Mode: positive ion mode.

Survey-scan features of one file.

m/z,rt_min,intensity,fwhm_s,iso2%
600.450,12.87,3.2e1,4,-
528.389,12.88,5.0e1,8,-
335.267,12.88,3.6e1,6,-
182.964,12.89,5.9e1,5,-
141.985,12.89,3.7e1,6,-
366.328,12.90,3.5e1,5,-
498.382,12.90,4.0e1,31,-
512.398,12.92,5.3e1,13,-
335.273,12.92,4.0e1,6,-
454.369,12.93,3.4e1,5,-
165.984,12.95,3.4e1,12,-
440.347,12.97,5.0e1,5,-
468.368,12.98,5.0e1,12,-
143.961,12.99,5.9e1,16,-
440.340,13.01,4.5e1,3,-
130.008,13.01,3.5e1,6,-
424.349,13.01,3.4e1,4,-
115.964,13.01,3.8e1,22,-
528.398,13.03,5.2e1,37,-
454.368,13.05,3.7e1,4,-
614.460,13.06,3.5e1,20,-
484.372,13.07,6.7e1,15,-
394.339,13.07,3.1e1,4,-
572.426,13.07,3.8e1,9,-
158.004,13.09,6.8e1,14,-
149.024,13.09,3.7e1,12,-
570.438,13.10,3.5e1,6,-
658.499,13.11,3.2e1,4,-
396.331,13.12,4.1e1,8,-
141.956,13.12,3.5e1,4,-
115.967,13.12,3.2e1,5,-
141.983,13.13,4.4e1,6,-
526.411,13.13,3.6e1,8,-
149.951,13.13,3.5e1,4,-
394.332,13.13,3.1e1,3,-
186.973,13.14,7.0e1,7,-
335.273,13.14,4.5e1,11,-
366.311,13.14,3.9e1,5,-
223.987,13.15,5.3e1,29,-
424.346,13.15,4.6e1,10,-
154.966,13.16,3.1e1,5,-
556.421,13.17,4.2e1,6,-
454.364,13.17,3.7e1,12,-
130.008,13.17,3.3e1,8,-
542.414,13.19,3.3e1,6,-
141.960,13.20,3.9e1,6,-
149.953,13.22,4.1e1,13,-
366.319,13.22,3.7e1,4,-
130.008,13.22,3.2e1,19,-
141.984,13.23,4.9e1,9,-
165.983,13.23,3.1e1,5,-
154.973,13.24,4.2e1,6,-
572.422,13.24,3.7e1,3,-
570.442,13.25,3.9e1,5,-
140.998,13.27,4.9e1,12,-
454.360,13.30,3.7e1,5,-
440.342,13.33,5.1e1,6,-
570.431,13.33,5.0e1,9,-
366.313,13.33,4.1e1,4,-
154.967,13.33,3.2e1,3,-
790.542,13.34,3.2e1,4,-
143.962,13.35,5.9e1,7,-
366.320,13.35,4.4e1,7,-
440.345,13.36,5.5e1,6,-
454.370,13.36,5.3e1,3,-
512.394,13.36,4.1e1,3,-
468.377,13.36,3.9e1,5,-
141.959,13.37,4.4e1,12,-
498.385,13.39,3.3e1,4,-
482.382,13.39,4.2e1,9,-
702.502,13.40,4.6e1,6,-
141.987,13.40,3.9e1,7,-
556.429,13.41,3.7e1,5,-
528.395,13.42,6.0e1,9,-
410.341,13.42,5.9e1,32,-
570.440,13.42,5.5e1,11,-
639.250,13.42,3.6e1,9,-
484.373,13.45,6.9e1,3,-
658.485,13.45,4.3e1,5,-
366.312,13.45,3.3e1,8,-
572.420,13.45,3.7e1,15,-
498.381,13.45,3.4e1,5,-
165.986,13.47,3.3e1,49,-
186.977,13.48,6.9e1,22,-
223.986,13.48,5.9e1,18,-
440.347,13.53,6.0e1,11,-
154.974,13.53,4.1e1,5,-
149.949,13.53,3.7e1,4,-
115.965,13.54,4.7e1,74,-
141.959,13.56,4.2e1,9,-
366.318,13.56,3.2e1,4,-
542.408,13.56,3.1e1,10,-
658.491,13.56,6.0e1,7,-
834.590,13.57,4.3e1,4,-
396.325,13.58,4.0e1,6,-
746.530,13.59,6.2e1,10,-
149.953,13.59,3.5e1,24,-
112.517,13.60,4.6e1,44,-
158.004,13.61,4.6e1,17,-
335.268,13.62,3.6e1,5,-
145.954,13.62,3.3e1,13,-
154.967,13.63,3.4e1,6,-
570.445,13.64,5.7e1,7,-
498.384,13.64,4.2e1,11,-
379.295,13.64,3.0e1,6,-
366.309,13.65,3.6e1,4,-
380.322,13.65,3.0e1,4,-
143.961,13.67,6.8e1,24,-
512.398,13.67,4.3e1,10,-
112.516,13.68,4.9e1,10,-
639.256,13.68,4.4e1,9,-
746.528,13.69,8.0e1,3,-
410.347,13.69,6.3e1,14,-
141.982,13.69,5.7e1,19,-
834.588,13.69,4.6e1,3,-
556.422,13.69,3.9e1,11,-
639.269,13.69,3.8e1,6,-
102.507,13.69,3.7e1,59,-
452.385,13.70,3.7e1,3,-
878.607,13.70,3.3e1,16,-
703.525,13.70,3.2e1,3,-
141.986,13.71,5.5e1,9,-
528.400,13.71,5.5e1,17,-
482.391,13.71,5.4e1,6,-
454.365,13.71,5.1e1,15,-
528.392,13.72,5.9e1,6,-
154.973,13.73,4.5e1,3,-
408.350,13.73,3.9e1,4,-
440.345,13.74,5.3e1,5,-
482.385,13.76,5.4e1,4,-
396.325,13.76,3.8e1,4,-
834.576,13.78,5.9e1,18,-
498.391,13.78,4.0e1,11,-
427.381,13.78,4.1e1,2,-
572.418,13.79,4.2e1,14,-
145.955,13.79,3.6e1,2,-
658.487,13.80,1.0e2,14,-
141.960,13.80,5.2e1,10,-
747.534,13.80,4.5e1,12,-
438.369,13.81,6.2e1,7,-
512.397,13.81,4.6e1,9,-
284.908,13.81,3.3e1,4,-
335.273,13.83,3.5e1,12,-
223.989,13.84,5.6e1,6,-
659.503,13.84,4.4e1,6,-
158.005,13.84,3.5e1,6,-
410.346,13.85,6.2e1,7,-
452.395,13.85,4.6e1,8,-
427.374,13.85,3.6e1,3,-
158.960,13.85,3.6e1,12,-
436.375,13.85,3.4e1,13,-
450.399,13.85,3.2e1,7,-
468.375,13.86,5.6e1,8,-
540.413,13.86,3.6e1,3,-
804.570,13.86,3.1e1,13,-
496.412,13.88,3.8e1,5,-
438.380,13.89,6.9e1,7,-
149.024,13.89,3.4e1,27,-
572.423,13.89,5.9e1,4,-
790.556,13.90,8.4e1,29,-
600.455,13.90,4.3e1,5,-
412.381,13.90,3.2e1,4,-
834.577,13.91,5.7e1,17,-
703.515,13.91,5.3e1,26,-
440.353,13.92,8.0e1,9,-
149.955,13.92,4.2e1,4,-
182.963,13.93,9.4e1,89,-
512.404,13.93,4.7e1,4,-
366.312,13.93,3.8e1,19,-
154.969,13.94,4.4e1,8,-
791.560,13.94,4.1e1,26,-
498.383,13.94,4.0e1,10,-
394.341,13.94,3.8e1,5,-
616.445,13.94,3.5e1,9,-
542.411,13.94,3.4e1,5,-
746.537,13.94,1.0e2,22,-
482.389,13.94,9.2e1,17,-
528.405,13.94,6.2e1,7,-
791.568,13.94,3.5e1,8,-
615.462,13.96,6.1e1,21,-
703.505,13.96,4.9e1,6,-
512.399,13.96,4.6e1,6,-
421.340,13.96,3.2e1,3,-
454.368,13.97,6.1e1,4,-
584.451,13.97,3.4e1,14,-
540.430,13.97,3.2e1,7,-
158.003,13.97,3.1e1,13,-
186.976,13.98,7.9e1,4,-
158.966,14.00,4.4e1,8,-
145.954,14.00,3.8e1,12,-
423.330,14.00,3.3e1,5,-
410.348,14.00,5.2e1,9,-
572.428,14.00,4.5e1,3,-
149.951,14.00,3.7e1,7,-
380.325,14.00,3.4e1,5,-
571.448,14.01,4.8e1,8,-
672.503,14.01,4.4e1,15,-
498.391,14.03,4.1e1,6,-
142.991,14.04,3.4e1,21,-
476.408,14.05,3.6e1,9,-
